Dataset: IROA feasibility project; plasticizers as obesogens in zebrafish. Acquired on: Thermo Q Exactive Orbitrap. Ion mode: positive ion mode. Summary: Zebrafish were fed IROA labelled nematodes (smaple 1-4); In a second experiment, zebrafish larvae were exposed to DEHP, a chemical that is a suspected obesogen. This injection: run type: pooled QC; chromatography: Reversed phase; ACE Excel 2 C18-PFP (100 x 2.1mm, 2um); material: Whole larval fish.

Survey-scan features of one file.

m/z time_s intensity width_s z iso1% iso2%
244.986 44 1.0e5 2 - - -
86.060 44 9.4e4 2 - - -
364.960 44 7.7e4 3 - - -
207.007 44 7.5e4 3 - - -
133.927 44 6.4e4 4 - - -
180.077 44 6.3e4 3 - - -
198.981 44 4.0e4 2 - - -
291.951 44 3.5e4 2 - - -
89.035 44 1.6e5 100 - - -
79.520 44 6.3e4 1 - - -
220.056 44 4.4e4 2 - - -
215.016 44 4.4e4 2 - - -
325.081 44 4.1e4 2 - - -
142.550 44 3.9e4 1 - - -
157.170 44 3.2e4 2 - - -
229.061 44 8.2e4 1 - - -
242.982 44 5.5e4 2 - - -
109.076 45 7.6e4 4 - - -
96.068 45 6.4e4 4 - - -
119.045 45 6.3e4 2 - - -
160.555 45 6.2e4 2 - - -
115.050 45 3.8e4 69 - - -
203.052 45 3.6e4 2 - - -
95.060 45 3.2e4 3 - - -
149.047 45 1.7e5 2 - - -
112.555 45 1.4e5 2 - - -
170.042 45 1.4e5 2 - - -
84.044 45 1.1e5 3 - - -
100.029 45 8.8e4 64 - - -
158.052 45 8.2e4 2 - - -
234.108 45 6.3e4 2 - - -
108.536 45 6.2e4 8 - - -
223.987 45 5.7e4 64 - - -
85.028 45 4.6e4 15 - - -
130.966 45 3.1e5 58 - - -
168.113 45 2.1e5 2 1 7 -
194.092 45 1.2e5 2 1 11 -
224.102 45 1.1e5 2 - - -
127.080 45 9.0e4 2 - - -
156.966 45 5.5e4 64 - - -
142.976 45 5.2e4 2 - - -
153.066 45 3.5e4 2 - - -
129.066 45 3.3e4 7 - - -
100.033 45 3.1e5 65 - - -
139.963 45 1.3e5 65 - - -
144.992 45 1.2e5 14 - - -
154.967 45 4.3e4 65 - - -
114.971 45 3.9e4 65 - - -
160.987 45 3.8e4 2 - - -
70.065 45 3.3e4 1 - - -
97.029 46 1.1e5 18 - - -
88.521 46 6.0e4 14 - - -
118.984 46 5.0e4 14 - - -
150.112 46 8.9e4 2 - - -
116.534 46 5.4e4 2 - - -
164.109 46 4.5e4 2 - - -
128.042 46 3.5e4 2 - - -
171.992 46 2.4e5 65 - - -
113.964 46 1.8e5 65 - - -
125.539 46 1.2e5 3 - - -
113.071 46 1.1e5 3 - - -
199.987 46 7.1e4 59 - - -
177.100 46 6.5e4 3 - - -
137.047 46 6.2e4 3 - - -
260.054 46 5.2e4 2 - - -
114.055 46 5.2e4 9 - - -
82.537 46 1.7e5 4 - - -
118.061 46 5.3e4 2 - - -
133.097 46 4.8e4 3 - - -
93.055 46 4.6e4 2 - - -
97.991 46 4.2e4 65 - - -
192.979 46 3.6e4 2 - - -
104.528 47 1.2e5 2 - - -
115.036 47 1.1e5 2 - - -
95.523 47 1.0e5 2 - - -
177.007 47 9.5e4 2 - - -
164.128 47 8.0e4 2 - - -
167.074 47 7.3e4 2 - - -
169.976 47 5.8e4 64 - - -
148.039 47 5.2e4 62 - - -
79.520 47 8.9e4 10 - - -
91.524 47 5.8e4 25 - - -
90.092 47 4.2e4 2 - - -
105.068 48 4.5e4 2 - - -
226.974 48 3.3e4 63 - - -
126.052 48 2.0e5 2 - - -
127.989 48 7.5e4 58 - - -
177.957 48 6.7e4 58 - - -
188.022 48 4.0e4 3 - - -
99.512 48 3.7e4 14 - - -
82.022 48 3.5e4 8 - - -
81.014 48 6.9e4 15 - - -
91.024 49 8.5e4 64 - - -
185.023 49 4.7e4 44 - - -
126.972 49 3.5e4 65 - - -
148.976 49 2.8e5 64 - - -
92.522 49 2.0e5 58 - - -
82.537 49 1.7e5 3 - - -
186.956 49 1.2e5 64 - - -
102.535 49 5.4e4 17 - - -
97.534 49 4.7e4 11 - - -
147.989 49 3.3e4 66 - - -
115.087 50 7.6e4 2 - - -
152.947 50 4.1e4 56 - - -
137.068 50 3.6e4 2 - - -
104.107 50 7.0e4 4 - - -
138.052 50 2.4e5 2 1 6 -
70.065 50 2.3e5 2 - - -
119.001 50 6.4e4 63 - - -
117.068 50 5.8e4 3 - - -
82.537 51 1.7e5 1 - - -
365.105 51 9.1e4 2 1 14 -
90.504 51 4.5e4 13 - - -
200.044 51 5.7e4 2 2 17 -
156.042 52 2.4e5 8 1 5 7
193.988 52 8.9e4 64 - - -
211.551 52 4.2e4 2 - - -
127.039 52 3.9e4 3 - - -
183.988 52 9.1e4 65 - - -
128.951 52 4.6e4 64 - - -
173.051 53 2.0e5 2 - - -
151.035 53 1.5e5 64 - - -
161.003 53 4.0e4 60 - - -
252.174 53 1.5e5 1 1 15 -
269.184 53 1.3e5 1 - - -
139.067 53 1.3e5 2 - - -
291.165 53 1.3e5 1 - - -
274.157 53 9.4e4 2 - - -
93.074 53 6.6e4 2 - - -
134.089 53 4.2e4 2 - - -
136.092 54 2.5e5 2 - - -
184.057 54 9.4e4 2 - - -
98.060 54 3.8e4 2 - - -
200.972 54 4.9e4 65 - - -
102.518 54 4.2e4 63 - - -
82.537 54 1.5e5 4 - - -
270.135 54 1.0e5 1 - - -
82.026 54 1.7e5 57 - - -
253.127 54 1.1e5 3 1 6 -
143.959 54 7.0e4 65 - - -
248.154 54 4.2e4 2 - - -
90.550 54 3.5e4 8 - - -
122.019 55 2.3e5 64 - - -
132.004 55 7.1e4 65 - - -
101.034 55 4.2e4 55 - - -
110.009 55 1.3e5 66 - - -
142.962 55 5.5e4 65 - - -
145.954 55 3.9e4 64 - - -
86.060 55 2.9e5 2 1 6 -
117.085 55 1.9e5 2 - - -
126.052 55 7.7e4 2 - - -
137.045 55 3.6e4 3 - - -
115.063 55 2.6e5 2 - - -
252.126 55 3.7e4 2 - - -
170.973 56 4.4e4 63 - - -
140.961 56 3.7e4 64 - - -
274.082 57 2.8e5 2 1 9 5
118.517 57 2.1e5 2 - - -
88.076 57 1.5e5 9 1 6 -
155.054 57 1.1e5 3 - - -
107.009 57 4.5e4 3 - - -
222.994 57 4.4e4 2 - - -
184.100 57 3.3e4 2 - - -
176.972 58 1.7e5 64 - - -
114.055 58 4.0e4 51 - - -
180.990 58 9.1e4 65 - - -
162.007 59 1.1e5 63 - - -
161.969 60 7.3e4 64 - - -
180.032 61 3.0e5 3 1 5 4
113.030 61 3.0e5 3 - - -
112.534 61 2.5e5 3 - - -
134.027 61 2.4e5 2 - - -
163.014 61 1.8e5 2 - - -
90.028 61 1.6e5 2 - - -
135.537 61 1.5e5 3 - - -
82.537 61 1.3e5 6 - - -
89.531 61 1.2e5 3 - - -
118.032 61 9.7e4 3 - - -
291.043 61 9.3e4 2 1 9 -
90.037 61 5.5e4 3 - - -
117.024 61 3.6e4 3 - - -
161.994 61 3.5e4 2 - - -
172.977 64 5.0e4 64 - - -
82.537 64 1.3e5 5 - - -
80.050 65 4.7e4 4 - - -
289.119 66 2.5e5 2 1 12 4
267.137 66 2.2e5 2 1 10 4
97.534 66 3.8e4 16 - - -
237.127 66 9.2e4 2 1 10 -
79.520 66 8.3e4 32 - - -
123.103 66 5.0e4 2 - - -
99.003 66 3.3e4 40 - - -
82.537 67 1.3e5 3 - - -
74.096 69 1.2e5 4 - - -
198.025 69 4.3e4 2 - - -
88.076 69 1.4e5 24 1 7 -
121.096 70 1.3e5 2 - - -
123.103 70 7.1e4 2 - - -
103.520 71 1.7e5 3 - - -
193.002 71 8.5e4 3 - - -
